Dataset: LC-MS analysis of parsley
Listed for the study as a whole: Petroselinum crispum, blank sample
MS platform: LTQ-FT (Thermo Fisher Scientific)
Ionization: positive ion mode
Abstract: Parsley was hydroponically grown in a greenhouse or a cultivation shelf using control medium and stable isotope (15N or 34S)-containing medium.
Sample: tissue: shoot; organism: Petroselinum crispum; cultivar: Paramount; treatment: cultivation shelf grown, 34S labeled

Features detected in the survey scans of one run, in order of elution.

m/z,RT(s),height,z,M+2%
700.458,6116,4.0e4,-,-
1040.785,6116,2.0e4,-,-
459.308,6119,6.2e4,-,-
609.271,6119,5.2e4,-,-
750.201,6119,5.0e4,-,-
610.565,6119,3.3e4,-,-
506.334,6119,2.5e4,-,-
415.283,6122,2.1e4,-,-
783.460,6125,1.2e5,1,-
820.556,6125,1.2e5,1,-
581.425,6125,9.6e4,-,-
705.557,6125,6.3e4,-,-
806.541,6125,2.6e4,-,-
555.309,6128,4.5e4,-,-
518.463,6128,3.3e4,-,-
591.387,6132,4.2e4,-,-
443.220,6132,3.4e4,-,-
519.586,6132,2.8e4,-,-
599.499,6132,2.3e4,-,-
849.518,6136,1.9e5,1,-
851.625,6136,8.6e4,-,-
751.532,6140,1.6e5,1,-
733.520,6140,4.7e4,-,-
418.286,6145,1.4e5,1,-
822.538,6145,8.6e4,-,-
483.252,6145,7.1e4,-,-
871.497,6145,4.6e4,-,-
728.495,6149,1.6e5,1,-
749.426,6149,7.6e4,-,-
748.642,6149,4.1e4,-,-
198.185,6149,3.8e4,-,-
919.564,6149,3.3e4,-,-
970.610,6153,1.0e5,-,-
700.458,6153,4.7e4,-,-
459.382,6157,1.8e5,-,-
761.484,6157,1.6e5,-,-
593.277,6157,1.0e5,-,-
441.372,6157,7.1e4,-,-
972.627,6157,4.6e4,-,-
991.548,6157,4.3e4,-,-
565.405,6157,3.5e4,-,-
693.462,6157,3.2e4,-,-
716.427,6157,3.1e4,-,-
519.142,6157,2.1e4,-,-
631.400,6160,9.1e4,1,-
352.321,6160,8.8e4,-,-
851.634,6160,8.7e4,-,-
664.606,6160,6.6e4,1,-
699.508,6160,4.9e4,-,-
371.100,6160,4.7e4,-,-
937.851,6160,3.0e4,-,-
271.187,6160,2.3e4,-,-
668.606,6163,7.1e4,-,-
1286.164,6163,6.3e4,1,-
834.630,6163,5.6e4,-,-
650.625,6163,4.3e4,-,-
953.844,6163,4.3e4,-,-
645.588,6163,2.6e4,-,-
522.356,6167,1.1e5,-,-
735.534,6167,9.1e4,1,-
584.418,6167,5.7e4,1,-
441.337,6167,4.9e4,-,-
645.415,6167,4.7e4,-,-
611.322,6167,3.9e4,-,-
752.548,6171,5.4e4,-,-
561.199,6171,3.9e4,-,-
721.369,6171,2.6e4,-,-
920.552,6179,2.0e5,1,-
734.529,6179,3.9e4,-,-
941.482,6183,1.5e5,1,-
825.538,6183,6.0e4,-,-
781.517,6183,4.0e4,-,-
889.551,6183,3.9e4,-,-
605.406,6183,3.7e4,-,-
749.427,6183,2.1e4,-,-
489.407,6187,3.0e4,-,-
623.429,6196,6.9e4,-,-
299.200,6196,5.8e4,-,-
671.366,6196,5.3e4,-,-
221.154,6200,1.3e5,-,-
767.449,6200,1.2e5,-,-
493.331,6200,8.6e4,-,-
677.022,6200,6.5e4,-,-
419.292,6200,4.8e4,-,-
561.379,6200,4.3e4,-,-
635.416,6200,3.9e4,-,-
517.350,6204,7.9e4,-,-
675.753,6204,5.3e4,-,-
1127.632,6204,5.2e4,-,-
518.461,6204,3.9e4,-,-
780.527,6212,1.7e5,1,-
562.952,6212,9.0e4,-,-
747.092,6212,7.1e4,-,-
631.399,6217,2.0e5,-,-
632.406,6217,1.8e5,-,-
603.431,6217,1.7e5,-,-
598.408,6217,1.1e5,-,-
662.414,6217,9.5e4,-,-
962.241,6217,8.5e4,-,-
562.073,6217,7.5e4,-,-
516.973,6217,7.3e4,-,-
599.211,6217,6.8e4,-,-
869.557,6217,4.9e4,-,-
599.142,6217,3.9e4,-,-
600.047,6217,2.4e4,-,-
599.525,6221,9.6e4,-,-
663.384,6221,6.5e4,-,-
801.456,6225,1.6e5,-,-
665.404,6225,7.9e4,1,-
704.417,6225,6.3e4,-,-
483.722,6225,4.6e4,-,-
599.780,6225,3.1e4,-,-
599.943,6225,2.9e4,3,-
650.412,6228,1.2e5,-,-
599.537,6228,1.1e5,-,-
688.421,6228,8.9e4,-,-
643.395,6228,8.2e4,-,-
629.383,6228,8.2e4,-,-
563.834,6228,4.8e4,-,-
670.406,6228,4.4e4,-,-
647.384,6228,4.1e4,-,-
599.005,6228,3.7e4,-,-
600.218,6228,3.2e4,3,-
661.411,6233,2.1e5,-,-
597.393,6233,1.1e5,-,-
600.322,6233,1.0e5,-,-
517.717,6233,9.2e4,-,-
964.821,6233,8.8e4,-,-
614.741,6233,7.6e4,-,-
779.522,6233,6.0e4,-,-
119.885,6233,5.5e4,-,-
520.347,6233,5.5e4,-,-
599.646,6233,5.5e4,2,-
1122.351,6233,5.4e4,-,-
600.585,6233,4.8e4,-,-
599.073,6233,4.7e4,-,-
610.565,6233,4.1e4,-,-
599.178,6233,4.1e4,2,-
613.688,6233,3.4e4,-,-
599.265,6237,1.0e5,1,-
612.647,6237,7.2e4,-,-
643.403,6237,6.5e4,-,-
561.193,6237,6.3e4,-,-
599.611,6237,5.7e4,-,-
181.122,6237,4.2e4,-,-
896.695,6237,3.8e4,-,-
341.211,6237,2.4e4,-,-
843.094,6241,8.2e4,-,-
560.321,6241,5.5e4,-,-
672.424,6241,5.2e4,-,-
393.204,6249,1.5e5,-,-
511.339,6249,6.7e4,-,-
563.385,6249,5.2e4,-,-
581.400,6252,1.9e5,1,-
979.610,6255,2.0e5,1,-
747.502,6255,2.0e5,1,-
909.555,6255,1.2e5,-,-
993.629,6255,7.7e4,-,-
954.615,6255,7.2e4,-,-
940.600,6260,1.8e5,1,-
256.263,6260,8.1e4,-,-
640.397,6260,2.9e4,-,-
568.550,6264,7.6e4,-,-
297.290,6264,5.2e4,-,-
599.541,6264,2.9e4,-,-
895.702,6268,6.8e4,-,-
508.350,6268,6.4e4,-,-
519.212,6268,5.7e4,-,-
643.398,6268,3.8e4,-,-
518.461,6268,3.7e4,-,-
639.402,6272,9.9e4,-,-
733.523,6272,5.2e4,-,-
747.085,6272,4.6e4,-,-
1000.285,6272,3.1e4,-,-
605.402,6276,1.1e5,-,-
651.281,6280,1.3e5,-,-
529.330,6280,1.1e5,-,-
827.473,6280,1.1e5,-,-
806.543,6280,9.2e4,-,-
666.603,6280,9.0e4,1,-
545.302,6280,9.0e4,-,-
561.376,6280,7.6e4,-,-
811.498,6280,6.1e4,-,-
851.645,6280,3.9e4,-,-
865.264,6280,3.5e4,-,-
850.252,6284,1.3e5,1,56
871.179,6284,9.4e4,1,83
751.528,6284,7.4e4,-,-
1020.229,6284,5.8e4,-,-
643.586,6284,3.4e4,-,-
998.290,6284,2.9e4,-,-
846.067,6284,2.5e4,-,-
721.372,6287,3.8e4,-,-
517.350,6292,7.4e4,-,-
562.072,6292,4.6e4,-,-
781.508,6292,2.5e4,-,-
651.157,6296,6.3e4,1,-
271.060,6310,3.0e4,-,-
